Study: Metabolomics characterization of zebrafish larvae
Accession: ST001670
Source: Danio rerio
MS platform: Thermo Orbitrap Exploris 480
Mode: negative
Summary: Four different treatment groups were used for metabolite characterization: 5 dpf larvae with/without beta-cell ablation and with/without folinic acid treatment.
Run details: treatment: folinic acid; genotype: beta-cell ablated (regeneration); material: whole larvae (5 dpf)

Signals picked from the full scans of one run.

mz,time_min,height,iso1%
137.104,6.93,1.3e5,-
117.019,6.94,5.7e5,8
119.026,6.94,1.9e5,-
375.118,6.94,1.0e5,-
253.111,6.94,8.8e4,-
459.246,6.94,7.9e4,-
349.149,6.94,7.1e4,-
111.020,6.94,6.2e4,-
386.083,6.95,1.4e5,-
295.998,6.97,4.6e5,14
429.236,6.97,3.5e5,26
110.072,6.97,3.0e5,-
318.113,6.97,2.0e5,-
420.102,6.97,1.4e5,-
145.051,6.97,1.3e5,-
496.228,6.97,1.2e5,-
431.109,6.97,9.8e4,-
175.063,6.97,7.9e4,-
294.050,6.97,7.1e4,-
354.062,6.97,6.4e4,-
195.066,6.97,6.2e4,-
97.041,6.97,5.8e4,-
415.135,6.98,6.6e5,16
152.083,6.98,5.9e5,11
449.154,6.98,4.8e5,-
242.078,6.98,3.2e5,-
208.047,6.98,2.2e5,-
162.042,6.98,1.9e5,-
278.076,6.98,1.9e5,-
264.060,6.98,1.4e5,-
208.077,6.98,1.4e5,-
178.062,6.98,9.6e4,-
572.272,6.98,7.7e4,-
372.214,6.98,7.3e4,-
367.106,6.98,6.9e4,-
166.074,6.98,6.6e4,-
259.068,6.98,6.4e4,-
358.198,6.98,5.9e4,-
236.079,6.99,4.9e5,9
88.004,6.99,3.6e5,-
332.110,6.99,2.5e5,-
376.122,6.99,8.9e4,-
376.136,6.99,8.3e4,-
471.136,6.99,6.3e4,-
100.004,6.99,6.1e4,-
134.072,6.99,5.8e4,-
156.001,6.99,5.6e4,-
213.124,6.99,5.5e4,-
115.004,7.00,3.3e5,-
201.125,7.00,2.0e5,-
176.058,7.00,1.8e5,-
251.063,7.00,1.0e5,-
81.046,7.00,5.8e4,-
244.032,7.00,5.6e4,-
206.032,7.01,2.3e5,-
119.017,7.01,1.0e5,-
151.061,7.01,8.7e4,-
265.965,7.01,6.1e4,-
154.058,7.02,2.3e5,-
100.040,7.02,1.0e5,-
184.010,7.03,3.8e5,-
265.123,7.03,2.9e5,-
416.109,7.03,1.7e5,-
347.079,7.03,1.5e5,-
182.085,7.03,1.2e5,-
285.059,7.03,1.1e5,-
128.035,7.03,8.9e4,-
149.043,7.03,6.5e4,-
162.077,7.04,5.9e5,-
159.077,7.04,4.5e5,-
371.084,7.04,1.1e5,-
145.014,7.05,5.6e5,-
335.050,7.05,3.3e5,-
201.026,7.05,2.5e5,-
103.004,7.05,1.3e5,-
327.156,7.05,1.2e5,-
422.118,7.05,1.1e5,-
131.035,7.05,1.1e5,-
235.046,7.05,8.5e4,-
146.035,7.05,8.1e4,-
271.044,7.05,6.8e4,-
201.041,7.07,4.3e5,-
141.017,7.07,3.4e5,-
165.041,7.07,2.5e5,-
339.093,7.07,2.3e5,-
414.109,7.07,1.9e5,-
178.051,7.07,1.6e5,-
203.037,7.07,1.4e5,-
203.020,7.07,1.4e5,-
298.093,7.07,8.9e4,-
173.046,7.07,7.7e4,-
293.114,7.08,4.2e5,20
282.005,7.08,1.4e5,-
406.111,7.08,1.1e5,-
139.043,7.08,9.4e4,-
643.089,7.08,9.1e4,-
478.219,7.09,3.4e5,-
399.129,7.09,1.9e5,-
110.985,7.09,1.8e5,-
391.151,7.09,1.5e5,-
249.059,7.09,7.9e4,-
120.032,7.10,3.2e5,-
295.998,7.10,2.9e5,-
110.072,7.10,2.7e5,-
188.033,7.10,2.4e5,-
187.025,7.10,2.0e5,-
245.078,7.10,1.7e5,-
248.054,7.10,1.6e5,-
449.076,7.10,1.4e5,-
342.167,7.10,1.2e5,-
302.981,7.10,1.1e5,-
338.056,7.10,1.0e5,-
147.019,7.10,9.8e4,-
308.064,7.10,8.6e4,-
93.035,7.10,8.4e4,-
405.104,7.10,7.8e4,-
383.122,7.11,6.3e5,27
214.075,7.11,5.5e5,-
217.003,7.11,5.1e5,-
181.064,7.11,4.6e5,-
333.077,7.11,4.3e5,-
262.070,7.11,3.7e5,-
208.061,7.11,3.1e5,-
155.035,7.11,3.1e5,-
185.028,7.11,2.8e5,-
153.019,7.11,2.5e5,-
190.094,7.11,2.4e5,-
255.113,7.11,2.3e5,-
147.959,7.11,2.3e5,-
332.125,7.11,2.1e5,-
127.040,7.11,2.1e5,-
318.102,7.11,1.9e5,-
75.009,7.11,1.8e5,-
399.096,7.11,1.7e5,-
115.040,7.11,1.7e5,-
258.146,7.11,1.5e5,-
838.174,7.11,1.5e5,-
109.030,7.11,1.2e5,-
119.050,7.11,1.1e5,-
407.119,7.11,1.1e5,-
97.030,7.11,9.1e4,-
300.091,7.11,8.6e4,-
140.012,7.11,8.6e4,-
179.051,7.11,7.2e4,-
192.052,7.11,7.2e4,-
306.065,7.11,5.5e4,-
417.581,7.12,5.7e5,-
403.556,7.12,3.2e5,-
178.066,7.12,2.8e5,-
382.114,7.12,1.6e5,-
417.079,7.12,1.5e5,-
229.053,7.12,1.0e5,-
217.035,7.12,8.7e4,-
135.043,7.12,7.5e4,-
226.176,7.12,6.5e4,-
98.025,7.12,6.3e4,-
195.074,7.13,2.6e5,-
330.167,7.13,9.9e4,-
286.060,7.14,5.8e5,-
328.071,7.14,5.0e5,-
279.099,7.14,4.5e5,-
271.004,7.14,4.1e5,-
360.130,7.14,3.4e5,-
327.063,7.14,3.3e5,-
275.088,7.14,2.2e5,-
499.051,7.14,1.7e5,-
286.978,7.14,1.6e5,-
105.038,7.14,1.4e5,-
125.007,7.14,1.4e5,-
79.957,7.14,1.0e5,-
343.037,7.14,9.4e4,-
391.105,7.14,7.7e4,-
121.030,7.16,2.8e5,-
71.014,7.16,8.7e4,-
205.035,7.17,1.4e5,-
562.215,7.17,1.1e5,-
793.156,7.17,8.4e4,-
357.109,7.17,5.7e4,-
395.572,7.18,6.0e5,-
299.056,7.18,4.1e5,-
231.062,7.18,3.3e5,-
181.058,7.18,3.2e5,-
175.038,7.18,3.0e5,-
794.157,7.18,2.9e5,-
257.078,7.18,1.8e5,-
112.040,7.18,1.7e5,-
143.071,7.18,1.0e5,-
273.966,7.18,9.6e4,-
350.053,7.18,8.2e4,-
300.062,7.19,6.3e5,-
261.073,7.19,5.3e5,-
156.030,7.19,5.1e5,-
151.043,7.19,5.0e5,-
88.040,7.19,4.0e5,-
243.062,7.19,1.8e5,-
395.070,7.19,1.3e5,-
111.020,7.19,8.7e4,-
146.082,7.19,7.3e4,-
233.155,7.19,6.5e4,-
376.119,7.20,1.3e5,-
